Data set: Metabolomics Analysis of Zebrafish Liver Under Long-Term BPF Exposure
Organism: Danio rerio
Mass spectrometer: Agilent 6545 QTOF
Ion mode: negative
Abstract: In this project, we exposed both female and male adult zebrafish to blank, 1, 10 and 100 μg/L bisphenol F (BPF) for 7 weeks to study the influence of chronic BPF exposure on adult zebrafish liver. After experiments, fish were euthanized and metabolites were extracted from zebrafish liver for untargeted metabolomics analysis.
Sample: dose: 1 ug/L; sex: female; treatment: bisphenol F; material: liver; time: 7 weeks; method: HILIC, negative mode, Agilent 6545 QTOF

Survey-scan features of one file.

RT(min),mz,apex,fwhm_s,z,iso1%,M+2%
1.03,249.2,5.8e2,7,-,-,-
1.03,247.2,5.6e2,5,-,-,-
1.05,255.2,8.2e5,7,1,14,1
1.05,283.3,4.1e5,6,1,13,1
1.05,515.3,3.3e5,8,1,22,4
1.05,762.5,1.9e4,6,1,36,-
1.05,375.3,1.9e4,6,1,16,2
1.05,403.3,1.1e4,6,1,19,-
1.05,329.3,9.6e3,5,1,18,-
1.05,764.5,6.8e3,6,1,34,17
1.05,357.3,5.6e3,6,1,19,-
1.05,786.5,3.6e3,6,1,45,-
1.05,736.5,3.2e3,7,1,41,-
1.05,746.5,2.0e3,6,-,-,-
1.05,241.2,1.9e3,8,-,-,-
1.05,687.6,1.3e3,5,-,-,-
1.05,659.5,1.2e3,5,1,42,-
1.05,611.5,1.1e3,4,-,-,-
1.05,585.5,1.1e3,4,-,-,-
1.05,609.5,1.0e3,4,-,-,-
1.05,938.6,1.0e3,7,1,57,-
1.05,401.3,9.6e2,6,-,-,-
1.05,613.5,9.2e2,4,-,-,-
1.05,418.3,7.4e2,6,-,-,-
1.05,760.5,7.1e2,6,-,-,-
1.05,748.5,6.8e2,7,-,-,-
1.05,371.3,6.1e2,5,-,-,-
1.05,298.1,5.8e2,12,-,-,-
1.05,373.3,5.0e2,6,-,-,-
1.05,814.5,4.9e2,7,-,-,-
1.05,714.5,4.9e2,6,-,-,-
1.05,774.5,4.7e2,12,-,-,-
1.06,894.6,1.5e4,6,1,34,12
1.06,227.2,1.4e4,6,1,14,-
1.06,501.3,2.2e3,10,1,27,-
1.06,876.6,2.0e3,6,1,47,-
1.06,199.2,2.0e3,7,-,-,-
1.06,880.6,2.0e3,8,1,60,-
1.06,878.6,1.7e3,8,1,48,-
1.06,912.5,1.5e3,8,1,54,-
1.06,390.3,1.3e3,6,-,-,-
1.06,940.6,6.2e2,7,-,-,-
1.06,742.5,5.2e2,6,-,-,-
1.06,274.1,4.7e2,6,-,-,-
1.08,866.6,2.8e5,7,1,45,17
1.08,840.5,5.0e4,7,1,36,23
1.08,892.6,3.2e4,6,1,40,-
1.08,850.6,1.5e4,6,1,41,-
1.08,890.6,1.1e4,6,1,43,-
1.08,844.6,7.5e3,7,1,37,-
1.08,852.6,6.0e3,7,1,34,16
1.08,864.5,4.9e3,7,1,42,-
1.08,846.6,4.8e3,7,1,37,10
1.08,824.5,2.8e3,8,1,45,-
1.08,545.3,2.7e3,4,-,-,-
1.08,848.6,1.6e3,7,1,23,-
1.08,802.6,1.6e3,8,1,48,-
1.08,816.5,1.3e3,9,1,49,-
1.08,826.6,1.3e3,7,1,47,-
1.08,920.6,9.6e2,7,1,57,-
1.08,874.6,7.9e2,6,1,55,-
1.08,888.5,5.9e2,9,1,61,-
1.08,832.6,5.5e2,5,-,-,-
1.08,838.5,5.3e2,8,-,-,-
1.08,794.6,5.1e2,5,-,-,-
1.08,918.6,5.0e2,6,-,-,-
1.09,820.6,3.5e4,6,1,32,6
1.09,818.6,3.0e4,6,1,34,-
1.09,804.6,2.2e3,7,1,50,22
1.09,828.6,8.5e2,6,1,38,-
1.11,248.1,2.3e3,7,-,-,-
1.13,157.1,4.8e3,6,-,-,-
1.13,171.1,3.0e3,7,-,-,-
1.13,364.2,8.5e2,5,-,-,-
1.14,545.3,1.2e4,8,1,23,-
1.14,245.0,1.6e3,11,-,-,-
1.14,543.3,1.2e3,9,-,-,-
1.18,531.3,6.4e6,7,1,31,9
1.19,529.3,3.3e4,7,1,22,-
1.19,763.6,2.4e3,7,1,45,-
1.19,143.1,1.2e3,8,-,-,-
1.21,498.3,3.4e4,6,1,21,4
1.21,113.0,1.0e4,5,-,-,-
1.21,69.0,1.7e3,4,-,-,-
1.21,481.2,7.4e2,5,-,-,-
1.23,220.1,7.5e3,6,-,-,-
1.24,182.0,2.5e3,5,-,-,-
1.24,185.0,1.9e3,6,-,-,-
1.24,173.0,6.4e2,5,-,-,-
1.26,582.3,1.9e4,4,1,20,-
1.26,584.4,1.8e4,4,1,21,-
1.26,628.3,7.9e3,5,1,29,13
1.26,480.3,6.9e3,4,-,-,-
1.26,129.1,6.6e3,4,-,-,-
1.26,524.3,3.7e3,5,-,-,-
1.26,478.3,2.4e3,4,-,-,-
1.26,262.1,1.2e3,4,-,-,-
1.26,610.4,1.1e3,4,-,-,-
1.26,352.3,7.5e2,19,-,-,-
1.28,556.3,2.1e5,4,1,18,2
1.28,547.3,1.3e4,4,1,23,-
1.28,540.3,1.0e4,4,1,23,-
1.28,91.0,1.0e4,44,-,-,-
1.28,452.3,7.4e3,4,-,-,-
1.28,580.3,7.2e3,4,1,21,-
1.28,103.0,4.8e3,5,-,-,-
1.28,409.2,4.1e3,4,-,-,-
1.28,570.3,2.1e3,4,-,-,-
1.28,237.1,1.5e3,5,-,-,-
1.28,213.1,7.8e2,6,-,-,-
1.28,213.0,6.4e2,6,-,-,-
1.28,75.0,6.1e2,4,-,-,-
1.29,514.3,8.8e4,4,-,-,-
1.29,242.0,3.1e3,4,-,-,-
1.29,228.0,1.6e3,3,-,-,-
1.29,115.1,1.1e3,4,-,-,-
1.29,238.1,9.6e2,5,-,-,-
1.29,215.0,6.4e2,4,-,-,-
1.29,277.1,5.8e2,5,-,-,-
1.29,101.0,5.3e2,12,-,-,-
1.33,84.0,2.3e3,17,-,-,-
1.33,140.1,5.1e2,7,-,-,-
1.34,173.0,6.3e2,8,-,-,-
1.34,184.1,4.8e2,10,-,-,-
1.36,705.3,4.1e3,11,1,34,15
1.38,123.9,9.4e2,25,-,-,-
1.41,560.9,8.7e2,22,-,-,-
1.43,105.9,6.5e2,27,-,-,-
1.51,125.9,6.8e2,25,-,-,-
1.53,337.9,5.8e3,35,-,-,-
1.53,339.9,2.1e3,35,-,-,-
1.53,562.9,5.0e2,18,-,-,-
1.61,426.8,5.9e2,26,-,-,-
1.61,157.1,5.0e2,29,-,-,-
1.66,136.0,8.3e2,18,-,-,-
1.66,428.8,4.7e2,29,-,-,-
1.68,325.2,8.3e2,15,-,-,-
1.68,101.0,5.3e2,12,-,-,-
1.69,213.0,1.6e3,19,-,-,-
1.69,205.9,8.0e2,12,-,-,-
1.71,166.1,5.1e3,13,-,-,-
1.71,261.0,1.3e3,9,-,-,-
1.71,203.9,8.6e2,12,-,-,-
1.71,743.4,7.9e2,12,-,-,-
1.71,213.1,5.5e2,8,-,-,-
1.71,818.5,5.5e2,12,-,-,-
1.71,554.3,5.3e2,11,-,-,-
1.72,113.0,1.4e3,14,-,-,-
1.72,293.2,5.8e2,24,-,-,-
1.74,249.0,9.3e4,17,1,1,-
1.74,116.9,3.4e3,12,-,-,-
1.76,742.4,2.3e3,12,-,-,-
1.76,553.3,1.4e3,12,-,-,-
1.76,143.1,5.1e2,45,-,-,-
1.77,531.3,6.3e5,9,1,25,5
1.77,114.9,7.2e3,12,-,-,-
1.79,498.3,3.6e3,7,1,24,8
1.79,529.3,3.3e3,7,1,27,-
1.79,183.0,1.2e3,14,-,-,-
1.79,311.2,9.5e2,21,-,-,-
1.81,242.0,5.2e3,5,1,12,-
1.81,97.0,6.4e2,176,-,-,-
1.82,228.0,9.6e3,4,-,-,-
1.82,237.1,4.2e3,5,1,18,11
1.82,582.3,3.6e3,5,-,-,-
1.82,584.4,3.1e3,4,-,-,-
1.82,87.0,2.7e3,5,-,-,-
1.82,238.1,1.9e3,4,1,25,-
1.82,115.0,1.8e3,4,-,-,-
1.82,339.1,1.2e3,6,-,-,-
1.82,114.0,1.2e3,5,-,-,-
1.82,628.3,1.0e3,4,-,-,-
1.82,217.0,7.3e2,5,-,-,-
1.84,556.3,5.9e4,4,1,19,3
1.84,547.3,5.1e4,4,1,21,-
1.84,452.3,7.5e3,3,-,-,-
1.84,316.3,4.5e3,4,-,-,-
1.84,480.3,4.2e3,4,-,-,-
1.84,540.3,4.1e3,4,-,-,-
1.84,129.0,2.6e3,3,-,-,-
1.84,409.2,2.1e3,4,-,-,-
1.84,524.3,2.0e3,4,-,-,-
1.84,580.3,1.8e3,4,-,-,-
1.84,545.3,1.8e3,5,-,-,-
1.84,264.1,1.3e3,4,-,-,-
1.84,115.1,9.3e2,27,-,-,-
1.84,297.2,5.8e2,5,-,-,-
1.86,514.3,3.6e5,4,1,23,4
1.86,121.0,1.8e4,4,-,-,-
1.86,91.0,9.1e3,123,1,6,4
1.86,215.0,3.0e3,12,-,-,-
1.86,101.1,1.7e3,4,-,-,-
1.86,384.2,1.4e3,4,-,-,-
1.86,246.0,1.4e3,4,-,-,-
1.86,162.0,8.2e2,4,-,-,-
1.86,75.0,6.5e2,110,-,-,-
1.86,123.9,5.9e2,10,-,-,-
1.86,273.2,5.6e2,4,-,-,-
1.86,127.0,5.5e2,4,-,-,-
1.87,117.1,1.8e3,5,-,-,-
1.89,121.0,1.1e3,8,-,-,-
1.89,224.1,8.5e2,4,-,-,-
1.91,248.0,1.2e3,5,-,-,-
1.91,190.1,7.3e2,6,-,-,-
1.91,341.1,6.2e2,5,-,-,-
1.91,210.0,5.2e2,5,-,-,-
1.92,134.0,1.6e3,7,-,-,-
1.94,556.4,2.3e3,8,1,35,-
1.94,250.1,4.7e2,7,-,-,-
1.96,237.1,7.1e2,17,-,-,-
1.97,357.1,1.8e3,8,-,-,-
1.97,280.1,1.8e3,10,-,-,-
1.99,465.3,1.5e3,11,1,33,-
1.99,249.1,8.8e2,4,-,-,-
2.06,498.3,5.3e3,10,1,30,8
2.06,672.3,7.2e2,11,-,-,-
2.06,157.1,5.6e2,15,-,-,-
2.07,234.1,7.2e3,11,1,11,-
2.09,145.0,4.5e3,9,1,8,-
2.09,408.0,1.1e3,12,-,-,-
2.09,127.0,6.5e2,9,-,-,-
2.11,177.0,5.6e2,11,-,-,-
2.12,231.6,2.9e3,12,1,12,-
2.16,143.1,5.9e2,44,-,-,-
2.16,201.1,5.5e2,21,-,-,-
2.17,111.0,5.0e3,8,-,-,-
2.17,232.1,8.0e2,12,-,-,-
2.21,477.2,5.0e2,12,-,-,-
2.22,111.0,2.6e3,8,-,-,-
2.22,83.0,1.1e3,12,-,-,-
2.22,157.1,5.6e2,48,-,-,-
2.24,237.1,7.0e2,28,-,-,-
2.26,270.0,8.7e2,9,-,-,-
2.27,330.1,3.0e3,13,-,-,-
2.27,267.0,7.1e2,9,-,-,-
2.29,210.0,1.5e3,12,-,-,-
2.31,185.0,1.0e3,10,-,-,-
2.31,85.0,5.3e2,11,-,-,-
2.32,224.5,1.4e3,12,-,-,-
2.32,331.1,5.2e2,13,-,-,-
2.32,269.0,5.0e2,5,-,-,-
2.35,103.0,3.0e3,12,-,-,-
2.39,87.0,1.8e3,11,-,-,-
2.39,115.1,6.4e2,16,-,-,-
2.39,124.0,4.9e2,9,-,-,-
2.40,231.1,4.9e2,20,-,-,-
2.42,263.0,8.6e2,10,-,-,-
2.44,77.0,9.1e2,140,-,-,-
2.45,336.9,7.5e2,35,-,-,-
2.49,189.0,5.9e2,9,-,-,-
2.49,325.2,5.7e2,45,-,-,-
2.52,173.0,1.9e3,40,-,-,-
2.52,195.0,7.1e2,10,-,-,-
2.60,115.1,6.4e2,23,-,-,-
2.62,236.0,1.5e3,11,-,-,-
2.64,147.0,5.4e2,5,-,-,-
2.67,273.1,5.2e2,8,-,-,-
2.72,143.1,4.8e2,23,-,-,-
2.77,357.1,1.1e4,16,1,15,5
2.77,178.0,1.7e3,14,-,-,-
2.77,329.1,1.1e3,12,-,-,-
2.79,624.2,6.8e2,10,-,-,-
2.79,187.0,5.1e2,22,-,-,-
2.80,89.0,6.1e2,7,-,-,-
2.80,87.0,4.9e2,8,-,-,-
2.82,134.0,1.2e4,12,1,6,-
2.82,266.1,1.5e3,14,-,-,-
2.82,312.1,8.6e2,12,-,-,-
2.82,448.0,6.5e2,15,-,-,-
2.85,217.1,6.9e2,21,-,-,-
2.87,221.0,2.8e3,13,-,-,-
2.87,117.0,1.4e3,17,-,-,-
2.87,89.0,1.1e3,5,-,-,-
2.92,263.0,4.9e3,13,1,12,-
2.92,157.1,6.5e2,29,-,-,-
2.95,166.0,3.8e3,14,-,-,-
2.95,91.0,8.4e2,10,-,-,-
3.00,143.1,4.9e2,9,-,-,-
3.02,343.1,3.3e3,16,1,15,-
3.05,294.1,5.3e2,12,-,-,-
3.08,196.0,5.8e3,5,-,-,-
3.10,293.2,5.0e2,98,-,-,-
3.13,210.0,4.6e3,16,-,-,-
3.13,115.1,6.2e2,86,-,-,-
3.13,587.2,4.9e2,10,-,-,-
3.15,454.1,4.8e2,8,-,-,-
3.17,196.0,8.2e3,10,-,-,-
3.17,111.0,6.8e3,11,1,4,-
3.17,243.1,1.7e3,9,-,-,-
3.17,279.0,7.6e2,12,-,-,-
3.17,440.1,6.7e2,8,-,-,-
3.20,425.0,5.6e2,11,-,-,-
3.20,143.1,5.4e2,11,-,-,-
3.22,96.0,7.2e2,146,-,-,-
3.22,197.0,6.7e2,17,-,-,-
3.27,103.0,6.0e2,19,-,-,-
3.28,305.0,2.1e3,16,-,-,-
3.32,95.0,1.5e4,155,-,-,-
3.33,375.1,5.5e2,17,-,-,-
3.35,89.0,1.9e4,18,1,3,-
3.35,194.9,1.5e3,67,-,-,-
3.35,392.1,7.2e2,17,-,-,-
3.35,219.1,6.6e2,15,-,-,-
3.40,135.0,1.4e3,11,-,-,-
3.42,218.1,4.8e3,19,-,-,-
3.43,389.1,1.6e3,18,1,20,-
3.45,127.0,7.6e2,18,-,-,-
3.47,250.1,1.7e3,21,-,-,-
3.48,73.0,8.4e2,20,-,-,-
3.50,177.0,2.1e3,20,-,-,-
3.52,145.0,1.5e3,22,-,-,-
3.53,169.0,1.1e3,17,-,-,-
3.55,160.1,1.1e3,24,-,-,-
3.55,193.1,5.0e2,10,-,-,-
3.55,369.1,4.7e2,26,-,-,-
3.63,143.1,4.9e2,18,-,-,-
3.66,326.0,1.3e3,19,-,-,-
3.70,173.0,1.6e3,67,-,-,-
3.71,152.0,3.0e4,22,1,4,4
3.76,166.1,2.8e3,106,-,-,-
3.78,171.0,7.4e2,76,-,-,-
3.80,344.0,1.7e3,18,-,-,-
3.81,190.0,4.9e2,25,-,-,-
3.83,229.0,6.8e2,20,-,-,-
3.85,227.0,1.8e3,22,-,-,-
3.85,85.0,6.2e2,9,-,-,-
3.85,254.0,5.7e2,20,-,-,-
3.85,147.0,4.7e2,39,-,-,-
3.86,129.0,2.2e3,22,-,-,-
3.86,99.0,1.6e3,19,-,-,-
3.86,113.0,8.6e2,23,-,-,-
3.86,111.0,7.1e2,18,-,-,-
3.88,338.0,9.1e2,11,-,-,-
3.90,164.1,5.5e3,15,1,10,-
3.90,356.1,8.7e2,12,-,-,-
3.90,149.0,7.3e2,31,-,-,-
3.91,173.0,1.8e3,17,-,-,-
4.03,169.1,1.1e3,13,-,-,-
4.03,283.3,7.3e2,38,-,-,-
4.05,178.1,9.0e3,10,1,8,-
4.05,116.1,3.7e3,10,-,-,-
4.06,162.1,1.2e3,9,-,-,-
4.10,384.2,1.1e3,8,-,-,-
4.13,130.1,9.7e3,10,1,7,-
4.15,267.1,1.7e4,9,1,9,1
4.15,135.0,1.1e4,10,1,4,-
4.15,535.2,6.8e2,8,-,-,-
4.16,160.1,1.2e3,10,-,-,-
4.16,393.1,1.1e3,10,-,-,-
4.16,202.1,7.2e2,11,-,-,-
4.18,470.2,5.8e2,8,-,-,-
4.20,158.1,9.7e2,10,-,-,-
4.20,144.1,5.3e2,9,-,-,-
4.29,320.1,9.7e2,10,-,-,-
4.31,317.0,2.2e3,28,-,-,-
4.38,299.0,4.5e3,18,-,-,-
4.43,126.0,1.8e3,18,-,-,-
4.44,376.9,6.8e2,19,-,-,-
4.44,301.0,5.4e2,21,-,-,-
4.51,222.1,1.4e3,12,-,-,-
4.53,348.1,3.1e3,10,1,11,-
4.54,80.0,2.5e3,25,-,-,-
4.54,91.0,2.0e3,22,-,-,-
4.54,277.0,6.9e2,8,-,-,-
4.54,373.1,4.9e2,4,-,-,-
4.56,125.0,1.2e5,25,1,2,2
4.56,128.0,5.3e3,6,-,-,-
4.56,196.1,2.3e3,7,-,-,-
4.56,448.1,1.5e3,6,-,-,-
4.56,322.1,1.3e3,6,-,-,-
4.58,315.0,2.2e3,4,-,-,-
4.58,144.0,5.2e2,5,-,-,-
4.59,346.1,8.6e3,11,1,11,-
4.59,146.0,2.3e3,7,-,-,-
4.59,138.0,5.9e2,7,-,-,-
4.61,179.1,9.5e3,6,1,7,-
4.61,189.0,8.2e3,6,1,8,-
4.61,148.0,1.9e3,7,-,-,-
4.63,89.0,7.3e2,10,-,-,-
4.63,159.1,7.0e2,5,-,-,-
4.64,203.1,2.2e3,7,-,-,-
4.64,151.0,9.8e2,10,-,-,-
4.64,187.1,6.9e2,6,-,-,-
4.64,149.0,5.6e2,6,-,-,-
4.66,119.0,5.9e3,24,-,-,-
4.66,220.1,1.4e3,8,-,-,-
4.66,100.0,1.2e3,15,-,-,-
4.66,402.0,1.2e3,7,-,-,-
4.66,101.0,9.6e2,12,-,-,-
4.66,256.1,8.9e2,6,-,-,-
4.66,424.2,6.5e2,4,-,-,-
4.66,189.0,5.1e2,16,-,-,-
4.68,101.0,9.5e2,16,-,-,-
4.71,202.1,8.7e2,9,-,-,-
4.73,300.0,1.1e4,8,1,8,-
4.73,302.0,1.1e4,8,1,7,-
4.73,80.9,9.1e3,8,-,-,-
4.73,272.9,2.8e3,9,-,-,-
4.73,142.9,9.0e2,7,-,-,-
4.73,140.9,8.7e2,7,-,-,-
